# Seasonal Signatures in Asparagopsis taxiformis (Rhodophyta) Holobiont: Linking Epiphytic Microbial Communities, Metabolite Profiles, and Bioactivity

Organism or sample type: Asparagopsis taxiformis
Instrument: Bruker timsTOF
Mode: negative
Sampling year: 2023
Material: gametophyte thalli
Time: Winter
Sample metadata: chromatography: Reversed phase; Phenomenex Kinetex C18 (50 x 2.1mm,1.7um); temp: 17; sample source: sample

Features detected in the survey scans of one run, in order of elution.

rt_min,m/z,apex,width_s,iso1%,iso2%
12.30,364.8769,2.7e3,53,-,-
12.30,470.8420,2.0e3,36,-,-
12.30,402.8701,1.5e3,30,-,-
12.30,303.9100,1.5e3,14,-,-
12.30,372.8670,1.4e3,26,-,-
12.32,417.8616,4.1e3,41,-,-
12.32,244.8755,1.9e3,28,-,-
12.32,588.7971,1.6e3,24,-,-
12.32,376.8676,1.5e3,23,-,-
12.34,434.8557,3.8e3,45,-,-
12.34,204.9713,2.3e3,59,-,-
12.34,425.8489,2.0e3,46,-,-
12.34,576.8057,1.9e3,35,-,-
12.34,670.7593,1.8e3,42,-,-
12.34,609.7906,1.6e3,31,-,-
12.34,584.7940,1.2e3,32,-,-
12.35,310.9360,2.8e3,52,-,-
12.35,520.8254,1.3e3,7,-,-
12.37,184.9683,1.4e3,29,-,-
12.39,478.8314,1.4e3,34,-,-
12.39,585.7905,1.3e3,6,-,-
12.39,393.8590,1.2e3,7,-,-
12.40,436.8444,2.6e3,48,-,-
12.40,397.8606,1.8e3,44,-,-
12.44,450.8402,1.8e3,40,-,-
12.44,396.8625,1.7e3,21,-,-
12.44,476.8372,1.4e3,21,-,-
12.46,311.8936,1.6e3,33,-,-
12.47,176.8957,1.8e3,45,-,-
12.51,564.7936,2.0e3,37,-,-
12.52,344.8788,2.0e3,46,-,-
12.56,304.9020,1.4e3,12,-,-
12.58,496.8203,1.2e3,7,-,-
12.59,446.8400,1.4e3,22,-,-
12.61,370.8738,2.3e3,66,-,-
12.61,291.8967,1.9e3,31,-,-
12.61,470.8378,1.6e3,10,-,-
12.61,556.8031,1.3e3,7,-,-
12.63,500.8166,1.7e3,49,-,-
12.64,272.8841,2.4e3,66,-,-
